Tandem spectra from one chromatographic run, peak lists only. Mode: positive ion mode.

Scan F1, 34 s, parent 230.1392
LARGE (30-100%): 70.066	84.081	87.044	144.102	230.137. MEDIUM (5-30%): 86.060	86.097	98.060	100.076	101.060	138.092	152.071	154.087	166.086	170.118	183.112	184.097	184.133	185.071	212.092	212.126	212.163.

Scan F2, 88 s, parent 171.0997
LARGE (30-100%): 148.977. MEDIUM (5-30%): 89.071	89.940	107.950	125.961	130.967. SMALL (0-5%): 87.875	126.091	144.080	166.853.

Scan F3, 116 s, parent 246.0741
LARGE (30-100%): 86.097	186.149. MEDIUM (5-30%): 64.952	159.973	167.791	246.073.

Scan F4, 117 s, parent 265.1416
LARGE (30-100%): 221.057	247.071	265.140. MEDIUM (5-30%): 72.081	75.996	177.066	219.077.

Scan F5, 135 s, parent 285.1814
LARGE (30-100%): 285.183. MEDIUM (5-30%): 101.060	168.103	178.056. SMALL (0-5%): 62.888	108.082.

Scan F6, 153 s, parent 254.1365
LARGE (30-100%): 254.136. MEDIUM (5-30%): 100.076	105.070	113.039	136.855	136.865	180.092	207.789	214.246	236.164.

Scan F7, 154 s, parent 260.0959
LARGE (30-100%): 260.095. MEDIUM (5-30%): 55.055	101.060	102.893	110.061	112.076	127.021	160.043	214.038. SMALL (0-5%): 60.945	70.971	147.944.

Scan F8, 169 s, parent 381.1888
LARGE (30-100%): 381.186. MEDIUM (5-30%): 363.178.

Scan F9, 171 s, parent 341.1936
LARGE (30-100%): 341.194. MEDIUM (5-30%): 92.900	127.050	209.076	211.124	279.158.

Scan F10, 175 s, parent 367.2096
LARGE (30-100%): 367.210. SMALL (0-5%): 104.056.

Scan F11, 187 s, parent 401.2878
LARGE (30-100%): 401.287. SMALL (0-5%): 84.081	97.065	130.086	147.934	273.075	347.227	362.723.

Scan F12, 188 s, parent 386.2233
LARGE (30-100%): 188.129	386.220.

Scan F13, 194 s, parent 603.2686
LARGE (30-100%): 245.069	263.081	415.165. MEDIUM (5-30%): 109.953	129.015	136.841	209.266	227.059	339.740	416.170	507.071	554.127	558.937.

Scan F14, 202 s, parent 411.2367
LARGE (30-100%): 411.239. MEDIUM (5-30%): 76.105	84.081	250.183	267.121	349.237	370.070	388.079	393.183	393.228.

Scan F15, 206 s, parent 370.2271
LARGE (30-100%): 370.228. MEDIUM (5-30%): 91.054	204.172	234.768	344.090.

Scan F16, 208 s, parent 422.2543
LARGE (30-100%): 422.258. MEDIUM (5-30%): 55.055	107.085	220.209	268.778	286.182	304.191.

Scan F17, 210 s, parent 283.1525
LARGE (30-100%): 283.152. MEDIUM (5-30%): 64.937	97.065	107.049	123.043	131.049	133.065	134.097	161.059	187.781	209.078	239.098	241.086	265.076.

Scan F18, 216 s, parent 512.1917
LARGE (30-100%): 423.123	459.144. MEDIUM (5-30%): 102.000	395.129	413.137	424.127	441.134	460.148.

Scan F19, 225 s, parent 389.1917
LARGE (30-100%): 389.193. MEDIUM (5-30%): 63.926	65.980	76.048	95.085	282.710	289.137	303.333	309.999	311.175	344.231	359.365.

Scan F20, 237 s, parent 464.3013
LARGE (30-100%): 464.303. MEDIUM (5-30%): 51.015	96.081	110.116	136.062	152.057	447.098.

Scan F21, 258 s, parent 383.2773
LARGE (30-100%): 383.278. SMALL (0-5%): 62.929	121.101	123.042	137.058	323.103	341.660.

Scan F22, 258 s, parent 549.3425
LARGE (30-100%): 299.175	300.183. MEDIUM (5-30%): 301.188	424.258	425.269	549.344. SMALL (0-5%): 123.042	137.058	339.099	426.273	525.417.

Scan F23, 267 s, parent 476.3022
LARGE (30-100%): 458.290	476.298. MEDIUM (5-30%): 123.042	440.276	459.296. SMALL (0-5%): 51.900	55.050	89.867	264.831.

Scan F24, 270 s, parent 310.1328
LARGE (30-100%): 269.107	287.117	305.127. MEDIUM (5-30%): 81.070	213.080	239.095	251.096	257.106	288.120	306.130. SMALL (0-5%): 69.070	93.070	95.086	107.086	109.064	123.042	125.096	149.096	231.091	269.079	291.197	310.135.

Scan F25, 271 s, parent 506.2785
LARGE (30-100%): 275.124	369.263	387.273. MEDIUM (5-30%): 58.007	198.950	405.282.

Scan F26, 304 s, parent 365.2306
LARGE (30-100%): 365.229. MEDIUM (5-30%): 56.008	66.917	89.019	93.057	114.153	135.907	312.955.

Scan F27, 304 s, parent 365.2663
LARGE (30-100%): 365.268. SMALL (0-5%): 178.851.

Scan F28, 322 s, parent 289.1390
LARGE (30-100%): 90.977	289.139. MEDIUM (5-30%): 91.055	220.935. SMALL (0-5%): 134.045	163.150.

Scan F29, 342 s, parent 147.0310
LARGE (30-100%): 124.015. MEDIUM (5-30%): 122.019	123.965	142.026. SMALL (0-5%): 64.928	97.008	147.031.

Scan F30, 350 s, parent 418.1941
LARGE (30-100%): 295.195	299.190	377.167	395.178. MEDIUM (5-30%): 56.965	74.085	152.953	170.964	188.975	197.932	208.119	281.180	300.965	313.203	317.200	352.213	359.158	372.159	396.185	413.192.

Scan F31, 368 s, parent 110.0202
LARGE (30-100%): 87.004. MEDIUM (5-30%): 77.999	81.070	96.010. SMALL (0-5%): 67.055	72.938	79.055	86.007	88.004	90.948	97.010.

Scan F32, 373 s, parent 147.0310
LARGE (30-100%): 124.015. MEDIUM (5-30%): 122.019	123.965	142.026. SMALL (0-5%): 64.928	97.008	105.954	147.031.

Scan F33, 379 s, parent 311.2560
LARGE (30-100%): 123.042	311.256. MEDIUM (5-30%): 137.140	140.109	179.068	181.084	237.111	253.107	253.143. SMALL (0-5%): 54.016.

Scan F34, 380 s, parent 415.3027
LARGE (30-100%): 115.037	415.304. MEDIUM (5-30%): 119.086	123.042	323.255. SMALL (0-5%): 63.069	64.944	64.966	64.978	67.951	269.846	366.705.

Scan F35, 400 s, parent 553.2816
LARGE (30-100%): 553.282. MEDIUM (5-30%): 123.042	130.141	130.151	132.878	219.931	299.806	464.560	523.270.

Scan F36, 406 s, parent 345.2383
LARGE (30-100%): 76.040	345.238. MEDIUM (5-30%): 68.972	123.042	124.018	197.079.

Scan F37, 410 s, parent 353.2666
LARGE (30-100%): 353.267. MEDIUM (5-30%): 81.929	123.042	125.992	179.084	295.152	335.935.

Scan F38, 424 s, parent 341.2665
LARGE (30-100%): 341.267. MEDIUM (5-30%): 123.042. SMALL (0-5%): 61.889	95.086	101.003	105.134	137.057	192.239	265.024.

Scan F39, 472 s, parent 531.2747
LARGE (30-100%): 119.086. MEDIUM (5-30%): 64.978	118.071	123.042	133.065	200.952	510.262. SMALL (0-5%): 79.035.

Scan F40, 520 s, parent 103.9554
LARGE (30-100%): 62.930. MEDIUM (5-30%): 58.066. SMALL (0-5%): 57.008.

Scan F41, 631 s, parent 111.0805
LARGE (30-100%): 111.080. MEDIUM (5-30%): 55.055	69.045	70.066	71.972	77.005	91.055	93.070.

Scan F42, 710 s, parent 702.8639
LARGE (30-100%): 90.977	158.964	226.952. MEDIUM (5-30%): 362.927. SMALL (0-5%): 294.940	430.917.

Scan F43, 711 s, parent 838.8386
LARGE (30-100%): 90.977	158.964	226.952. MEDIUM (5-30%): 362.926	430.916	579.384	657.292. SMALL (0-5%): 137.951	253.822	608.093.

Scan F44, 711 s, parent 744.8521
LARGE (30-100%): 64.978	200.952. MEDIUM (5-30%): 90.977	158.964	336.927. SMALL (0-5%): 134.886.

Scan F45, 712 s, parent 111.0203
LARGE (30-100%): 87.004	88.004	97.010. MEDIUM (5-30%): 70.066	77.999	89.002	96.009	98.007. SMALL (0-5%): 69.045	78.999	93.045	106.015.

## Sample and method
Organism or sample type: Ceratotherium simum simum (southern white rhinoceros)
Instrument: Q Exactive
Preparation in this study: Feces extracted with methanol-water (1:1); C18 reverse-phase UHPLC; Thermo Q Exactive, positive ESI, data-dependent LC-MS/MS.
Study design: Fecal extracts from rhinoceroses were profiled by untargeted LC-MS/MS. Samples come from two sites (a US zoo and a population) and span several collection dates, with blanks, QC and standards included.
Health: healthy
Setting: zoo
Extract: methanol-water (1:1)
Sex: female
Material: feces
Latitude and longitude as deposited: 32.88 N, 117.23 W
Method: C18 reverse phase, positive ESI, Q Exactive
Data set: SD Zoo - Rhino fecal samples 2019
